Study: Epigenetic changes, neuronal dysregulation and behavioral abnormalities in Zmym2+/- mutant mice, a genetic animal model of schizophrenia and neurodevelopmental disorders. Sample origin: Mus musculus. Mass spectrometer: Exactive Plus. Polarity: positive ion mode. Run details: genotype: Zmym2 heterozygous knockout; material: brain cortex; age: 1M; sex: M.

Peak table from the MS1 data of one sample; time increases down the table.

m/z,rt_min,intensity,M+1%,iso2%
717.607,9.46,7.7e4,-,-
820.585,9.46,2.5e5,-,-
866.655,9.46,1.8e5,-,-
379.321,9.46,1.0e5,-,-
365.305,9.46,8.1e4,-,-
676.587,9.46,8.0e4,-,-
862.631,9.47,6.7e5,58,-
420.332,9.47,4.9e5,-,-
766.575,9.47,4.1e5,-,-
797.666,9.47,1.9e5,-,-
908.624,9.47,1.3e5,-,-
618.545,9.47,1.2e5,55,-
564.527,9.47,1.1e5,-,-
696.503,9.47,1.0e5,-,-
388.342,9.47,9.4e4,-,-
814.113,9.47,8.6e4,-,-
532.440,9.47,8.1e4,-,-
472.436,9.47,7.5e4,-,-
227.040,9.47,7.4e4,-,-
245.051,9.47,7.1e4,-,-
721.507,9.47,2.0e5,-,-
578.587,9.47,1.0e5,-,-
901.602,9.47,9.0e4,-,-
523.472,9.47,9.0e4,-,-
654.531,9.47,7.3e4,-,-
397.368,9.47,7.1e4,-,-
638.608,9.48,4.1e5,65,-
414.358,9.48,1.3e5,-,-
655.336,9.48,8.6e4,-,-
566.551,9.48,8.5e4,-,-
239.149,9.48,8.4e4,-,-
547.399,9.48,8.0e4,-,-
752.527,9.48,7.2e4,-,-
839.565,9.48,7.2e4,-,-
907.620,9.48,2.3e5,-,-
884.612,9.48,1.9e5,53,-
804.673,9.48,1.5e5,-,-
821.589,9.48,1.5e5,-,-
600.520,9.48,1.3e5,-,-
400.342,9.48,1.1e5,-,-
898.627,9.48,9.0e4,-,-
598.468,9.48,9.0e4,-,-
626.499,9.48,8.8e4,-,-
528.463,9.48,8.4e4,-,-
430.353,9.48,8.2e4,-,-
934.655,9.48,8.0e4,-,-
813.674,9.49,4.8e5,-,-
442.389,9.49,1.3e5,-,-
668.561,9.49,1.1e5,-,-
413.785,9.49,9.2e4,-,-
602.588,9.49,1.3e5,-,-
820.136,9.49,1.2e5,-,-
622.605,9.49,1.1e5,-,-
625.518,9.49,1.1e5,-,-
228.196,9.49,1.0e5,-,-
542.478,9.49,7.0e4,-,-
833.658,9.50,4.1e5,-,-
700.588,9.50,3.7e5,41,-
756.633,9.50,2.5e5,55,-
620.563,9.50,1.4e5,-,-
603.535,9.50,1.3e5,62,-
284.295,9.50,1.3e5,-,-
481.462,9.50,1.2e5,-,-
421.335,9.50,1.2e5,-,-
766.656,9.50,1.2e5,-,-
729.605,9.50,1.1e5,-,-
634.577,9.50,9.6e4,-,-
708.508,9.50,8.8e4,-,-
669.564,9.50,7.8e4,-,-
565.519,9.50,7.7e4,-,-
530.515,9.50,7.1e4,-,-
853.677,9.50,1.2e5,68,-
707.502,9.50,1.1e5,-,-
532.440,9.50,9.4e4,-,-
601.522,9.50,8.0e4,-,-
738.623,9.50,7.1e4,-,-
642.580,9.51,1.9e5,-,-
833.611,9.51,1.1e5,-,-
540.426,9.51,1.0e5,-,-
600.556,9.51,1.9e5,50,-
605.513,9.51,1.1e5,-,-
439.342,9.51,8.7e4,-,-
588.500,9.51,7.0e4,-,-
768.588,9.52,3.5e5,55,-
528.499,9.52,9.3e4,-,-
612.484,9.52,9.0e4,-,-
708.580,9.52,8.9e4,-,-
567.574,9.52,7.7e4,-,-
857.719,9.52,3.5e5,62,23
773.653,9.52,3.5e5,65,-
236.066,9.52,3.3e5,-,-
888.647,9.52,2.1e5,70,-
664.623,9.52,1.9e5,-,-
742.575,9.52,1.3e5,71,-
484.436,9.52,9.5e4,-,-
774.253,9.53,1.7e5,73,43
787.663,9.53,1.1e5,-,-
388.342,9.53,8.4e4,-,-
612.433,9.53,8.0e4,-,-
726.541,9.53,5.5e5,46,-
864.267,9.53,1.6e5,-,-
757.589,9.53,1.4e5,-,-
329.160,9.53,1.3e5,-,-
288.278,9.53,1.3e5,-,-
910.628,9.53,1.2e5,-,-
589.531,9.53,1.1e5,-,-
514.411,9.53,1.1e5,-,-
458.384,9.53,8.7e4,-,-
226.217,9.53,7.8e4,-,-
670.577,9.53,7.7e4,-,-
379.321,9.53,7.2e4,-,-
782.570,9.54,4.1e5,-,-
804.637,9.54,2.5e5,-,-
798.636,9.54,1.9e5,67,-
236.063,9.54,1.3e5,-,-
866.265,9.54,1.2e5,44,-
732.554,9.54,1.2e5,-,-
916.646,9.54,1.1e5,-,-
596.489,9.54,1.0e5,-,-
453.358,9.54,9.9e4,-,-
584.525,9.54,9.1e4,-,-
914.664,9.54,9.0e4,-,-
912.620,9.54,2.5e5,51,-
531.408,9.54,1.3e5,-,-
928.584,9.54,1.3e5,51,-
596.598,9.54,1.2e5,-,-
665.628,9.54,1.2e5,-,-
299.258,9.54,8.5e4,-,-
640.579,9.54,1.7e5,-,-
865.267,9.54,1.4e5,-,-
456.369,9.54,1.0e5,-,-
800.558,9.55,4.4e5,49,-
934.601,9.55,3.8e5,61,18
792.672,9.55,3.2e5,54,-
633.507,9.55,2.3e5,-,-
758.650,9.55,2.0e5,-,-
933.635,9.55,1.3e5,-,-
845.586,9.55,1.0e5,-,-
872.628,9.55,9.9e4,-,-
640.515,9.55,8.2e4,-,-
450.157,9.55,7.9e4,-,-
794.648,9.55,7.7e4,-,-
644.531,9.55,4.3e5,-,-
642.566,9.55,2.9e5,-,-
842.591,9.55,1.6e5,58,107
834.670,9.55,8.4e4,-,-
570.510,9.55,8.1e4,-,-
644.562,9.56,1.4e5,-,-
529.463,9.56,1.1e5,-,-
582.510,9.56,8.3e4,-,-
652.588,9.56,5.1e5,37,11
627.535,9.56,1.6e5,-,-
361.274,9.57,1.5e5,-,-
659.502,9.57,1.3e5,52,-
538.539,9.57,1.1e5,-,-
458.421,9.57,8.3e4,-,-
645.545,9.57,4.6e5,-,-
703.599,9.57,3.7e5,46,-
634.510,9.57,1.5e5,-,-
649.517,9.57,1.2e5,-,-
458.348,9.57,9.7e4,-,-
848.552,9.57,8.4e4,-,-
341.305,9.58,6.6e5,26,-
553.460,9.58,2.7e5,46,-
602.588,9.58,1.5e5,-,-
486.415,9.58,8.9e4,-,-
718.636,9.58,8.7e4,-,-
844.663,9.58,8.6e4,-,-
512.468,9.58,8.1e4,-,-
596.525,9.58,7.9e4,-,-
752.505,9.58,7.4e4,-,-
583.566,9.58,7.3e4,-,-
799.669,9.58,2.4e5,-,-
765.584,9.58,1.0e5,-,-
772.664,9.58,1.2e5,-,-
846.635,9.58,8.9e4,-,-
867.658,9.58,7.1e4,-,-
646.550,9.59,2.1e5,-,-
762.645,9.59,6.9e5,53,13
886.630,9.59,1.6e5,-,-
427.378,9.59,7.2e4,-,-
269.211,9.59,7.1e4,-,-
640.624,9.60,4.5e5,50,-
360.324,9.60,9.7e4,-,-
477.369,9.60,9.4e4,-,-
285.243,9.60,9.4e4,-,-
624.641,9.60,4.6e5,46,-
234.951,9.60,8.2e4,-,-
288.922,9.60,7.1e4,-,-
668.594,9.61,6.4e5,54,-
766.655,9.61,6.3e5,68,16
595.605,9.61,3.9e5,-,-
622.612,9.61,1.2e5,56,-
869.611,9.61,1.0e5,-,-
887.633,9.61,7.7e4,-,-
651.651,9.61,1.5e5,-,-
413.267,9.61,1.1e5,-,-
833.717,9.61,9.3e4,-,-
909.637,9.61,8.2e4,-,-
894.634,9.61,7.2e4,-,-
628.603,9.62,3.2e5,43,-
815.711,9.62,1.9e5,53,-
868.606,9.62,1.8e5,-,-
596.610,9.62,1.1e5,-,-
620.562,9.62,1.0e5,-,-
363.289,9.62,7.4e4,-,-
660.591,9.62,7.4e4,-,-
500.431,9.62,8.4e4,-,-
740.603,9.62,7.9e4,-,-
859.517,9.63,1.5e5,54,-
355.284,9.63,9.8e4,-,-
670.601,9.63,8.1e4,-,-
862.556,9.63,8.0e4,-,-
397.368,9.63,7.7e4,-,-
239.149,9.63,7.5e4,-,-
558.509,9.63,2.0e5,57,-
748.585,9.63,1.5e5,76,-
777.648,9.63,1.1e5,-,-
743.622,9.63,1.1e5,-,-
630.580,9.63,1.1e5,-,-
251.047,9.63,9.7e4,-,-
604.602,9.63,9.6e4,-,-
590.588,9.63,9.6e4,-,-
288.282,9.63,8.5e4,-,-
652.515,9.63,7.1e4,-,-
432.886,9.63,7.0e4,-,-
608.598,9.64,2.8e5,49,-
343.296,9.64,2.3e5,-,-
794.606,9.64,2.0e5,52,-
484.400,9.64,1.6e5,-,-
589.555,9.64,1.5e5,-,-
456.404,9.64,1.4e5,-,-
897.591,9.64,1.3e5,-,-
768.523,9.64,1.3e5,76,-
842.527,9.64,1.1e5,-,-
836.508,9.64,9.9e4,-,-
526.411,9.64,9.5e4,-,-
917.642,9.64,9.2e4,-,-
383.352,9.64,9.1e4,-,-
638.608,9.64,8.4e4,-,-
486.379,9.64,8.2e4,-,-
467.410,9.64,8.0e4,-,-
575.502,9.64,7.9e4,-,-
598.468,9.64,7.9e4,-,-
379.321,9.64,7.5e4,-,-
524.582,9.64,1.0e5,-,-
655.336,9.64,9.8e4,-,-
451.378,9.64,7.8e4,-,-
514.447,9.64,7.5e4,-,-
874.673,9.64,7.3e4,-,-
758.568,9.64,7.1e4,-,-
796.620,9.65,3.3e5,56,-
430.888,9.65,1.2e5,-,-
226.180,9.65,8.0e4,-,-
798.600,9.65,3.4e5,58,-
728.603,9.65,2.6e5,43,-
820.698,9.65,1.6e5,-,-
577.517,9.65,1.2e5,-,-
226.217,9.65,8.4e4,-,-
726.624,9.65,8.0e4,-,-
724.608,9.65,7.3e4,-,-
754.618,9.65,7.2e4,-,-
842.726,9.66,4.9e5,34,-
555.535,9.66,2.3e5,46,-
868.735,9.66,1.8e5,68,-
711.476,9.66,1.7e5,-,-
631.622,9.66,1.4e5,-,-
666.639,9.66,1.4e5,54,-
734.595,9.66,9.8e4,-,-
272.259,9.66,9.7e4,-,-
430.353,9.66,8.1e4,-,-
640.551,9.66,7.8e4,-,-
682.562,9.66,7.4e4,-,-
241.216,9.66,7.3e4,-,-
280.103,9.66,7.3e4,-,-
852.689,9.66,7.2e4,-,-
828.647,9.66,2.5e5,63,32
818.537,9.66,2.0e5,-,-
498.415,9.66,1.5e5,-,-
397.331,9.66,1.4e5,-,-
470.384,9.66,1.3e5,-,-
421.322,9.66,1.3e5,-,-
900.649,9.66,1.1e5,-,-
355.321,9.66,1.1e5,-,-
598.504,9.66,9.5e4,-,-
648.628,9.66,3.6e5,55,-
742.619,9.66,2.0e5,-,-
688.589,9.66,1.6e5,-,-
909.531,9.66,1.5e5,-,-
512.431,9.66,1.4e5,-,-
815.111,9.66,1.4e5,-,-
526.447,9.66,1.3e5,-,-
582.509,9.66,9.9e4,-,-
674.556,9.66,7.5e4,-,-
329.005,9.66,7.2e4,-,-
824.554,9.67,6.0e5,50,-
630.618,9.67,2.6e5,-,-
710.473,9.67,2.4e5,-,-
819.694,9.67,2.8e5,-,-
302.269,9.67,1.8e5,-,-
359.315,9.67,1.6e5,-,-
383.316,9.67,1.3e5,-,-
514.411,9.67,1.1e5,-,-
570.473,9.67,1.0e5,-,-
369.300,9.67,8.4e4,-,-
556.421,9.67,7.2e4,-,-
681.436,9.68,1.6e5,-,-
819.543,9.68,1.0e5,60,-
376.342,9.68,9.4e4,-,-
610.504,9.68,8.6e4,-,-
627.575,9.68,7.2e4,-,-
586.577,9.68,1.2e5,-,-
556.458,9.68,1.2e5,-,-
701.412,9.68,1.0e5,-,-
444.368,9.68,9.5e4,-,-
357.300,9.68,8.8e4,-,-
542.478,9.68,8.6e4,-,-
416.374,9.68,8.0e4,-,-
626.499,9.68,8.0e4,-,-
784.581,9.68,7.6e4,-,-
745.637,9.68,7.3e4,-,-
845.718,9.69,2.0e5,56,-
540.463,9.69,1.2e5,-,-
584.452,9.69,9.1e4,-,-
756.554,9.69,8.7e4,-,-
453.358,9.69,7.8e4,-,-
393.336,9.69,7.8e4,-,-
921.637,9.69,7.7e4,-,-
892.541,9.69,7.4e4,-,-
610.541,9.69,7.3e4,-,-
411.383,9.69,7.1e4,-,-
852.632,9.69,4.5e5,-,-
652.624,9.69,1.3e5,-,-
854.636,9.69,9.5e4,-,-
886.525,9.69,8.9e4,-,-
495.404,9.69,8.7e4,-,-
427.378,9.69,8.1e4,-,-
634.613,9.70,2.4e5,45,-
528.426,9.70,1.0e5,-,-
444.405,9.70,8.6e4,-,-
453.394,9.70,8.0e4,-,-
612.520,9.70,7.4e4,-,-
397.368,9.70,8.5e4,-,-
491.372,9.70,7.4e4,-,-
853.636,9.70,2.2e5,-,-
888.645,9.71,3.7e5,68,30
826.570,9.71,3.5e5,56,-
846.598,9.71,2.0e5,65,-
892.652,9.71,1.2e5,-,-
584.489,9.71,1.2e5,-,-
858.526,9.71,1.1e5,-,-
862.557,9.71,8.0e4,-,-
804.651,9.71,3.5e5,49,-
793.614,9.71,3.1e5,54,-
798.637,9.71,2.6e5,38,-
468.478,9.71,1.5e5,-,-
820.596,9.71,1.3e5,-,-
848.553,9.71,8.6e4,-,-
822.681,9.71,7.7e4,-,-
664.587,9.72,6.2e5,48,16
801.656,9.72,2.6e5,-,-
840.692,9.72,1.8e5,41,-
812.544,9.72,8.1e4,-,-
973.624,9.72,7.6e4,-,-
669.543,9.72,5.3e5,-,-
862.674,9.72,4.9e5,47,-
800.553,9.72,2.5e5,78,-
678.603,9.72,2.2e5,47,-
885.532,9.72,7.9e4,-,-
685.516,9.72,7.2e4,-,-
433.331,9.73,1.5e5,-,-
451.451,9.73,1.1e5,-,-
597.545,9.73,7.6e4,-,-
923.607,9.73,3.4e5,-,-
849.660,9.73,2.0e5,-,-
655.599,9.73,7.2e4,-,-
670.546,9.74,2.3e5,22,-
314.277,9.74,1.2e5,-,-
635.501,9.74,4.8e5,38,-
796.585,9.74,3.4e5,53,-
878.639,9.74,1.7e5,50,-
894.628,9.74,9.4e4,-,-
564.526,9.74,7.8e4,-,-
482.530,9.74,7.4e4,-,-
848.657,9.74,3.3e5,-,-
924.610,9.74,1.7e5,-,-
630.595,9.74,1.3e5,-,-
832.617,9.75,9.4e4,-,-
610.505,9.75,7.9e4,-,-
721.595,9.75,7.4e4,-,-
340.293,9.76,7.7e4,-,-
601.517,9.76,6.5e5,42,-
596.561,9.76,3.0e5,34,-
610.577,9.76,2.1e5,47,-
838.554,9.76,9.3e4,-,-
654.567,9.76,7.9e4,-,-
498.452,9.76,7.7e4,-,-
844.607,9.77,3.1e5,64,-
854.603,9.77,9.2e4,-,-
603.533,9.77,7.3e5,44,-
